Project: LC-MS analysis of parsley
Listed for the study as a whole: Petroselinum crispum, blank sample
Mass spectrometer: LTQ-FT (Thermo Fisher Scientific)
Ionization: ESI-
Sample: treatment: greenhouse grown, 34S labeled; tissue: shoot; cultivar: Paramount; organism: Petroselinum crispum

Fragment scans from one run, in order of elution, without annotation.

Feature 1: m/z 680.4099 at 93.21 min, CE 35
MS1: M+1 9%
211.121 [999]
212.206 [322]
249.145 [406]
250.288 [270]
255.835 [90]
280.884 [147]
381.122 [181]
429.226 [193]
430.323 [92]
440.131 [105]
447.376 [449]
448.207 [326]
481.466 [112]
621.807 [102]
634.443 [123]
636.067 [766]
661.511 [325]
662.846 [208]

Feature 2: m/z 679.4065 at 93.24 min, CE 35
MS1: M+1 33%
211.184 [912]
235.005 [67]
249.196 [668]
253.214 [131]
279.347 [44]
339.222 [56]
429.266 [294]
447.239 [431]
485.171 [65]
549.800 [93]
591.548 [56]
605.320 [103]
617.071 [66]
621.693 [75]
633.330 [96]
635.150 [999]
659.431 [68]
661.255 [134]

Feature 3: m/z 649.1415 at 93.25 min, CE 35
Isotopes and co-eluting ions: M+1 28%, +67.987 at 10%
272.186 [26]
557.277 [32]
563.558 [21]
564.626 [48]
581.085 [28]
584.558 [33]
587.454 [41]
589.009 [40]
589.806 [22]
602.591 [42]
604.560 [46]
605.311 [999]
630.441 [115]
631.309 [80]
632.022 [68]

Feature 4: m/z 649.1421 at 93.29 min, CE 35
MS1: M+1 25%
243.031 [20]
395.286 [30]
412.453 [31]
508.390 [36]
524.400 [22]
547.394 [32]
549.234 [21]
561.921 [29]
562.866 [25]
564.827 [41]
577.392 [20]
585.263 [28]
591.069 [25]
605.313 [999]
613.310 [36]
628.958 [24]
630.550 [68]
631.557 [77]

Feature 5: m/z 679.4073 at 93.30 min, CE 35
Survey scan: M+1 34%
211.173 [999]
249.189 [558]
253.223 [70]
411.503 [44]
415.407 [52]
429.318 [208]
442.854 [49]
447.272 [526]
485.093 [65]
598.280 [46]
605.011 [88]
633.232 [84]
635.130 [859]
637.380 [69]
643.474 [54]
651.236 [151]
660.590 [45]
661.382 [185]

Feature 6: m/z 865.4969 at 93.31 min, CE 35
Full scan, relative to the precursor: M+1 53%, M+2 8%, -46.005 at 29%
413.144 [190]
537.403 [536]
573.073 [182]
610.361 [317]
628.681 [410]
646.115 [199]
717.043 [364]
729.620 [207]
737.242 [380]
760.820 [294]
767.670 [221]
799.862 [760]
804.931 [275]
806.839 [402]
821.014 [582]
825.171 [185]
847.093 [999]
848.031 [930]

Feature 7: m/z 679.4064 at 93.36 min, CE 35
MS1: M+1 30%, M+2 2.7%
211.237 [999]
249.277 [702]
253.217 [129]
337.242 [63]
394.239 [52]
415.481 [52]
429.370 [250]
447.136 [468]
449.547 [57]
485.163 [96]
591.418 [91]
605.216 [63]
619.572 [106]
632.994 [119]
635.153 [912]
635.937 [70]
643.204 [71]
661.620 [156]

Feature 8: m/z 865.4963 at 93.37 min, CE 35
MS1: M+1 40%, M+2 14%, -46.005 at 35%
325.135 [203]
453.476 [174]
497.732 [196]
539.599 [257]
647.825 [279]
691.132 [265]
751.350 [153]
760.829 [661]
764.415 [305]
793.590 [153]
805.537 [402]
808.819 [999]
813.596 [653]
815.534 [236]
819.802 [183]
829.404 [153]
838.887 [174]
847.584 [621]

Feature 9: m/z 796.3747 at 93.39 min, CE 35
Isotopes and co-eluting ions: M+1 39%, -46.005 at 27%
282.296 [30]
518.063 [24]
623.564 [28]
703.791 [23]
728.457 [30]
731.097 [36]
732.023 [319]
749.715 [175]
750.452 [999]
775.986 [23]
778.429 [35]

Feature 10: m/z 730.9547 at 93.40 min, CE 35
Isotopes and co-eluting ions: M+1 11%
268.998 [444]
279.250 [261]
281.085 [305]
294.992 [328]
295.705 [270]
331.069 [519]
333.351 [454]
369.059 [358]
380.979 [999]
433.040 [235]
481.249 [238]
531.024 [359]
563.154 [266]
646.191 [253]
685.577 [289]
686.984 [270]
699.144 [271]
713.417 [349]

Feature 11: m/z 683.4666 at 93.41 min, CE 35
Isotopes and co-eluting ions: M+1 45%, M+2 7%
253.015 [42]
255.254 [410]
277.257 [999]
403.328 [32]
417.271 [42]
423.286 [282]
445.283 [46]
447.274 [226]
469.234 [52]
545.615 [27]
565.272 [31]
615.489 [40]
623.268 [41]
631.499 [41]
639.549 [32]
647.324 [44]
665.317 [61]
666.581 [46]

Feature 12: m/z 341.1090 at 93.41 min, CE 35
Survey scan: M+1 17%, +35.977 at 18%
101.078 [40]
113.003 [68]
119.025 [100]
131.063 [47]
143.141 [42]
160.843 [58]
178.966 [687]
183.115 [134]
227.088 [36]
279.276 [222]
282.278 [38]
283.256 [112]
295.305 [97]
297.265 [158]
321.208 [31]
323.230 [999]
323.839 [41]
325.267 [265]

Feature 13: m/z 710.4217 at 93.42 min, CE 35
277.271 [119]
279.238 [999]
431.209 [50]
447.326 [112]
448.263 [25]
449.287 [45]

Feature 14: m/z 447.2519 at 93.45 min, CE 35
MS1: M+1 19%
279.258 [999]

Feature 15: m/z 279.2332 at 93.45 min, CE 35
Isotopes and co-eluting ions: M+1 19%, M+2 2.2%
231.124 [21]
233.198 [29]
235.102 [88]
237.085 [34]
243.039 [35]
259.195 [67]
261.225 [999]
263.279 [30]
273.186 [22]

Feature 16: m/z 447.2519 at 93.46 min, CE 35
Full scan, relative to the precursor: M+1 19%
279.224 [293]
280.298 [999]

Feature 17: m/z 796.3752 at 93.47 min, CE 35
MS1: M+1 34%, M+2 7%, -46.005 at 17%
714.654 [36]
731.945 [242]
737.351 [24]
750.387 [999]
778.489 [47]

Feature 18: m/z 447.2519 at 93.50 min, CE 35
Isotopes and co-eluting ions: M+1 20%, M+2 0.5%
279.225 [999]

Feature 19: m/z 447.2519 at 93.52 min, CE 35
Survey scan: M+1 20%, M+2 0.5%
280.260 [999]

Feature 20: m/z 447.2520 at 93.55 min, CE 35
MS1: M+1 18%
279.213 [999]

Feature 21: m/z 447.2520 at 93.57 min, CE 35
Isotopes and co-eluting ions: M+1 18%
279.259 [286]
280.230 [999]

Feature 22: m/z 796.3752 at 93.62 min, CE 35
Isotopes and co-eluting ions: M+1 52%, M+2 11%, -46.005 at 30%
465.218 [58]
634.780 [28]
676.890 [21]
713.891 [23]
731.871 [222]
750.328 [999]
762.606 [22]
774.405 [21]
775.844 [22]

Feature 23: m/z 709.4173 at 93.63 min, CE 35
277.341 [84]
279.225 [999]
281.261 [38]
429.275 [28]
447.319 [170]
664.996 [32]
673.301 [27]
691.483 [32]

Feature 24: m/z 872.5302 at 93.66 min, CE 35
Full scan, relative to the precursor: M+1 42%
325.205 [26]
812.370 [999]
825.763 [31]
826.426 [485]

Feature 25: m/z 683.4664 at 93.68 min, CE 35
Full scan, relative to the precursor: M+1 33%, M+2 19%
215.195 [46]
233.287 [41]
255.253 [338]
277.262 [999]
403.741 [44]
405.047 [32]
419.650 [50]
423.500 [47]
431.109 [51]
447.303 [145]
509.198 [33]
519.959 [46]
539.154 [52]
623.432 [32]
643.679 [32]
645.114 [61]
647.273 [37]
661.063 [95]

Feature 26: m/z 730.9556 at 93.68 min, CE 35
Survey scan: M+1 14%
241.274 [117]
280.995 [331]
295.278 [272]
296.689 [285]
331.099 [159]
348.231 [111]
431.119 [287]
469.048 [299]
477.199 [144]
481.098 [315]
492.290 [171]
664.986 [117]
684.432 [999]
686.357 [174]
709.880 [222]
710.852 [264]
712.607 [313]
714.727 [108]

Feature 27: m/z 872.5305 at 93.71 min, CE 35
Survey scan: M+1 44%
812.407 [999]
826.447 [699]

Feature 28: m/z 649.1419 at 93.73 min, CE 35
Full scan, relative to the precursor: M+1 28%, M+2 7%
481.260 [27]
548.503 [21]
563.215 [47]
589.205 [33]
603.374 [32]
605.231 [999]
613.196 [42]
629.030 [35]
630.759 [116]
634.231 [22]

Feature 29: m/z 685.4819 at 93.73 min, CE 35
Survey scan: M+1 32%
227.282 [32]
255.236 [331]
279.284 [999]
423.257 [110]
424.220 [68]
639.854 [21]

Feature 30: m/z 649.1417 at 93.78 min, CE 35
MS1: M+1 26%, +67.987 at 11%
353.273 [52]
420.474 [29]
423.322 [22]
538.479 [23]
564.472 [67]
569.565 [27]
584.625 [30]
587.528 [32]
589.461 [42]
594.573 [47]
603.465 [47]
605.255 [999]
613.658 [36]
616.950 [22]
630.680 [47]
631.687 [142]

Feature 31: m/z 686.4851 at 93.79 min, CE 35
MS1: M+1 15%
255.259 [316]
256.324 [96]
279.183 [999]
280.324 [239]
423.453 [109]
424.358 [44]
447.483 [42]
668.382 [45]
669.454 [29]

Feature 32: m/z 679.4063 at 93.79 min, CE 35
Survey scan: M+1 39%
211.159 [999]
248.213 [78]
249.257 [735]
367.264 [72]
415.487 [130]
429.390 [359]
447.269 [337]
465.777 [56]
470.849 [57]
485.346 [90]
605.232 [68]
632.855 [87]
633.555 [74]
635.160 [818]
641.343 [75]
659.342 [53]
660.592 [127]
661.857 [156]

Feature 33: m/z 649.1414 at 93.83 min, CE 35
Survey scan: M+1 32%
395.430 [48]
460.021 [26]
549.518 [22]
563.822 [22]
565.415 [23]
581.415 [61]
587.510 [56]
588.588 [71]
593.812 [38]
602.580 [32]
604.018 [61]
605.216 [999]
606.287 [42]
612.412 [53]
613.905 [40]
615.240 [29]
630.148 [56]
631.276 [142]

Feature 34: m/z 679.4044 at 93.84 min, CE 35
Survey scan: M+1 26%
211.062 [999]
249.213 [993]
253.221 [80]
399.486 [101]
429.318 [689]
443.480 [68]
447.210 [560]
449.218 [106]
451.456 [84]
481.318 [159]
484.952 [246]
491.457 [63]
592.907 [70]
605.305 [126]
633.253 [111]
635.203 [868]
642.966 [90]
661.407 [297]

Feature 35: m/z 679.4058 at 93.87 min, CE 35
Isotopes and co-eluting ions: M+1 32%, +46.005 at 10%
211.070 [999]
249.266 [588]
253.207 [52]
255.317 [56]
279.233 [64]
398.307 [59]
415.394 [62]
429.238 [359]
447.148 [634]
485.209 [73]
551.356 [55]
557.030 [75]
592.934 [104]
633.428 [198]
635.148 [407]
651.249 [59]
660.884 [49]
661.598 [176]

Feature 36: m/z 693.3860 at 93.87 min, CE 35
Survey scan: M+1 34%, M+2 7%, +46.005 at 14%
207.177 [108]
249.181 [60]
253.123 [121]
277.332 [58]
298.962 [73]
340.888 [33]
384.886 [154]
393.031 [32]
443.368 [381]
461.294 [999]
488.892 [41]
531.425 [77]
561.170 [77]
602.701 [37]
646.740 [72]
649.129 [162]
669.300 [76]
675.396 [240]

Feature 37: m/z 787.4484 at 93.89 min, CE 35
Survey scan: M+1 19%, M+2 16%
441.429 [106]
442.217 [67]
454.190 [93]
455.365 [276]
456.170 [939]
457.126 [999]
532.944 [58]
568.061 [49]
683.107 [91]
727.173 [46]
740.480 [88]
741.272 [239]
742.009 [55]
743.449 [97]
749.630 [319]
751.255 [412]
769.244 [130]
773.357 [111]

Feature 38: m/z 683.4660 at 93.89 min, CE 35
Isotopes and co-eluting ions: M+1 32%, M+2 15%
213.185 [58]
252.951 [56]
255.189 [188]
277.348 [999]
279.227 [91]
423.341 [191]
447.381 [351]
510.470 [44]
539.272 [104]
555.028 [68]
575.812 [63]
616.686 [44]
623.240 [54]
639.275 [72]
643.979 [53]
647.192 [114]
665.010 [174]
665.679 [59]

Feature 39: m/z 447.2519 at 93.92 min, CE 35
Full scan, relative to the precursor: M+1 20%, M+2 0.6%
279.262 [999]

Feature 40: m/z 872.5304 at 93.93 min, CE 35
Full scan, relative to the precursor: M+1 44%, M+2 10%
472.426 [24]
781.916 [26]
783.557 [31]
812.433 [108]
813.512 [999]
827.400 [557]
833.549 [23]
852.692 [50]

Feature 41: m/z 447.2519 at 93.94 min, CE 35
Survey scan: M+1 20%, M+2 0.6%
212.231 [251]
254.307 [222]
269.224 [388]
307.132 [159]
319.273 [137]
347.096 [199]
360.194 [160]
363.869 [404]
377.014 [306]
388.379 [175]
390.158 [251]
392.187 [145]
403.335 [429]
404.368 [462]
429.688 [999]
430.480 [863]
431.215 [961]
433.425 [355]

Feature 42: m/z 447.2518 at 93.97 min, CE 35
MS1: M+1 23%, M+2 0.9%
279.262 [999]

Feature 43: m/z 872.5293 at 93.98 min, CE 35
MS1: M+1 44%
757.935 [24]
768.635 [47]
787.601 [28]
813.346 [999]
814.064 [36]
827.284 [511]
828.058 [43]
829.859 [21]
854.980 [25]

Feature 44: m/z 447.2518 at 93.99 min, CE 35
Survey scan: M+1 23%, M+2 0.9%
279.247 [456]
280.262 [999]
431.262 [21]

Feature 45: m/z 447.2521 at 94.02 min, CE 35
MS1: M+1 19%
279.257 [999]

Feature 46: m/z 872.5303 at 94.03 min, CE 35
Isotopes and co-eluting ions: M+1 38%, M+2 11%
565.247 [31]
768.545 [21]
769.465 [24]
812.710 [62]
813.530 [999]
826.438 [64]
827.312 [532]
828.935 [25]
829.655 [29]

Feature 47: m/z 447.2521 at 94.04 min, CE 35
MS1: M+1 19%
279.247 [294]
280.324 [999]
431.312 [22]

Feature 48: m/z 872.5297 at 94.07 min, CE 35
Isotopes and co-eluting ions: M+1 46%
698.771 [20]
767.420 [22]
812.487 [999]
826.423 [688]

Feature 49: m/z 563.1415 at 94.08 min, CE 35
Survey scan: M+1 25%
269.038 [999]
311.186 [32]
413.134 [35]
431.203 [171]
443.272 [52]
519.158 [36]

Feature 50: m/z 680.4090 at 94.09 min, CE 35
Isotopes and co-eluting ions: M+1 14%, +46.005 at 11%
211.198 [999]
212.073 [381]
249.175 [592]
250.197 [202]
281.201 [164]
415.476 [110]
429.318 [275]
430.213 [202]
431.173 [86]
447.142 [282]
448.216 [563]
481.152 [99]
485.934 [175]
493.748 [81]
518.161 [84]
616.492 [106]
636.270 [317]
661.635 [267]

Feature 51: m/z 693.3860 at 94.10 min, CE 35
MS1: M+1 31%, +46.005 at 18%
207.176 [67]
253.141 [128]
279.114 [63]
342.898 [107]
384.948 [251]
415.285 [95]
443.225 [301]
461.307 [999]
485.244 [99]
525.284 [75]
547.200 [145]
620.265 [72]
633.630 [215]
647.307 [103]
648.510 [68]
649.178 [125]
674.796 [66]
675.650 [213]

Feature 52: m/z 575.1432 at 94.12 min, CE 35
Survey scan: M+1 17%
243.978 [39]
457.376 [87]
462.203 [24]
478.578 [35]
485.172 [25]
486.937 [25]
500.530 [42]
501.172 [198]
519.070 [74]
521.395 [24]
529.569 [30]
531.155 [999]
556.218 [22]
557.230 [40]

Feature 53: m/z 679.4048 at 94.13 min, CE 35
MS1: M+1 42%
211.159 [977]
212.194 [302]
249.188 [999]
250.125 [219]
291.817 [108]
415.492 [96]
416.406 [178]
429.197 [450]
430.394 [146]
447.259 [270]
448.141 [377]
481.109 [130]
522.370 [104]
531.576 [144]
550.026 [122]
635.526 [107]
636.203 [223]
662.364 [239]

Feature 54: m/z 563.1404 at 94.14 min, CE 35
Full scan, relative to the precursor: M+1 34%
269.126 [999]
311.109 [28]
431.251 [228]
443.288 [26]

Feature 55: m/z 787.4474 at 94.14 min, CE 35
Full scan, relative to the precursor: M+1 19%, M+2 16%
382.442 [56]
405.449 [59]
456.142 [999]
457.134 [875]
463.464 [64]
521.309 [52]
551.155 [63]
624.642 [100]
633.512 [81]
681.324 [55]
697.432 [50]
740.651 [70]
743.110 [141]
749.780 [114]
751.585 [138]
766.987 [65]
769.027 [161]
769.811 [197]

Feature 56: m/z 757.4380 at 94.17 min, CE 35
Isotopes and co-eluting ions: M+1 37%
429.170 [50]
431.270 [42]
447.336 [64]
537.061 [30]
656.820 [26]
679.117 [999]
685.377 [23]
689.552 [23]
693.124 [43]
710.590 [21]
711.192 [67]
711.894 [24]
719.333 [27]
721.634 [27]
737.247 [33]
738.213 [39]
739.600 [23]

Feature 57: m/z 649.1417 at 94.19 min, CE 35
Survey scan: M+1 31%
231.072 [29]
255.209 [46]
381.028 [21]
479.584 [28]
482.488 [39]
507.351 [26]
573.482 [55]
585.087 [25]
587.518 [30]
594.641 [22]
602.372 [51]
603.989 [62]
605.143 [999]
613.202 [33]
630.885 [76]
631.521 [134]
633.793 [30]

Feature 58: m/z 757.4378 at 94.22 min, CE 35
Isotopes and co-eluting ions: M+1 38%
279.253 [26]
289.156 [21]
429.349 [24]
447.292 [46]
485.094 [23]
522.096 [40]
563.221 [23]
588.469 [22]
671.157 [39]
679.083 [999]
683.530 [41]
697.336 [50]
710.403 [58]
711.513 [37]
713.331 [28]
721.039 [23]
721.651 [24]
739.323 [33]

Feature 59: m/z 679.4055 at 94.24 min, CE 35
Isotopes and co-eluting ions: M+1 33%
211.195 [999]
235.161 [51]
249.285 [623]
253.207 [84]
393.104 [57]
415.390 [173]
429.184 [500]
446.732 [82]
447.368 [667]
484.929 [98]
593.110 [38]
605.194 [136]
615.387 [46]
618.936 [48]
633.311 [42]
635.148 [305]
660.674 [46]
661.539 [90]

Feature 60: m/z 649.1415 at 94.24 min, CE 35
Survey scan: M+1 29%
307.289 [26]
515.444 [51]
545.224 [26]
573.151 [25]
583.054 [25]
587.199 [41]
590.472 [30]
592.807 [21]
603.590 [25]
605.127 [999]
608.930 [29]
610.429 [26]
613.119 [50]
617.388 [23]
631.371 [154]
633.205 [37]
642.810 [28]

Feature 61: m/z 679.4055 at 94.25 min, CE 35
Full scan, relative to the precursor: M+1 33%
211.032 [999]
212.101 [481]
249.139 [846]
250.275 [238]
339.142 [85]
415.354 [176]
429.360 [399]
430.370 [346]
447.257 [244]
448.066 [347]
557.725 [122]
605.747 [113]
620.215 [127]
633.957 [124]
635.707 [232]
636.434 [221]
661.594 [119]
662.692 [219]

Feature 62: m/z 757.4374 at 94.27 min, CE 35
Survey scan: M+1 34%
387.354 [25]
397.220 [21]
429.468 [26]
447.323 [30]
449.390 [35]
455.675 [31]
473.486 [23]
507.325 [34]
515.206 [22]
661.103 [22]
662.169 [25]
669.485 [33]
679.234 [999]
710.713 [123]
711.850 [34]
713.201 [69]
738.686 [32]
750.540 [31]

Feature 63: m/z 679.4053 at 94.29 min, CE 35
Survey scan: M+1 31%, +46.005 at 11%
211.096 [963]
249.212 [999]
253.089 [143]
429.221 [592]
447.141 [681]
451.346 [44]
484.987 [125]
557.170 [48]
563.161 [54]
595.352 [41]
615.067 [119]
617.669 [44]
619.547 [58]
632.952 [102]
633.555 [44]
635.231 [656]
661.355 [248]
662.466 [44]

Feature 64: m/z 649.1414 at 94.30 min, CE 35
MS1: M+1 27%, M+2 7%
297.140 [25]
386.276 [31]
481.970 [99]
497.406 [33]
561.047 [26]
573.198 [29]
589.240 [31]
591.406 [41]
592.950 [36]
594.611 [43]
602.461 [31]
605.164 [999]
607.260 [35]
613.174 [75]
626.433 [42]
630.482 [86]
631.394 [210]
634.199 [25]

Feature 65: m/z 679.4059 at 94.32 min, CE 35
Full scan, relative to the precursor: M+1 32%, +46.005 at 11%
211.074 [999]
249.265 [734]
253.302 [65]
351.332 [23]
415.406 [131]
429.294 [534]
443.534 [29]
447.242 [481]
485.160 [169]
557.320 [45]
575.163 [33]
605.301 [94]
617.121 [32]
632.730 [25]
635.333 [407]
637.272 [27]
660.946 [63]
661.679 [53]

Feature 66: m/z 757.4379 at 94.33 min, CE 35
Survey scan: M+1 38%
279.317 [59]
324.215 [66]
329.403 [55]
480.392 [46]
499.442 [78]
570.303 [52]
669.573 [79]
680.081 [858]
680.749 [128]
699.256 [64]
701.759 [53]
702.534 [50]
712.394 [999]
713.897 [46]
727.553 [73]
730.143 [165]
741.347 [59]
755.236 [48]

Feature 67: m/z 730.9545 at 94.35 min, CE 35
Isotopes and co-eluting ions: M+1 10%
231.084 [242]
269.032 [260]
295.277 [315]
306.841 [214]
331.089 [942]
360.136 [232]
381.039 [727]
452.427 [390]
475.188 [553]
530.940 [306]
544.571 [264]
666.538 [233]
685.342 [377]
694.429 [549]
711.085 [945]
712.595 [999]
713.634 [768]
715.403 [297]

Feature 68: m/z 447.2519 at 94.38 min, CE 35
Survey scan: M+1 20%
279.248 [999]

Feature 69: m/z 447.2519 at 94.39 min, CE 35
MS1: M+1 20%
280.345 [999]

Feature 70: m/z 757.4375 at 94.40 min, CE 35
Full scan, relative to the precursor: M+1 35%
416.187 [92]
427.492 [92]
432.951 [138]
499.506 [182]
656.590 [131]
680.216 [851]
684.530 [124]
696.475 [347]
703.510 [122]
710.840 [251]
712.372 [999]
713.933 [96]
714.826 [255]
716.337 [94]
722.536 [131]
725.210 [103]
728.707 [74]
740.179 [191]

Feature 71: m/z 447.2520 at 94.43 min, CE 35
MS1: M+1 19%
279.248 [999]

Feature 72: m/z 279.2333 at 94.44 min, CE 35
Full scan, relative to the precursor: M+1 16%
136.944 [26]
234.961 [35]
237.095 [60]
259.268 [44]
261.322 [999]

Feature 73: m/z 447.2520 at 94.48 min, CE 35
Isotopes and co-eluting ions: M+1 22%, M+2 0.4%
279.263 [999]

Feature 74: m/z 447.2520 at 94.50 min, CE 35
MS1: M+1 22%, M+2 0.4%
212.225 [20]
279.289 [353]
280.251 [999]
431.366 [21]
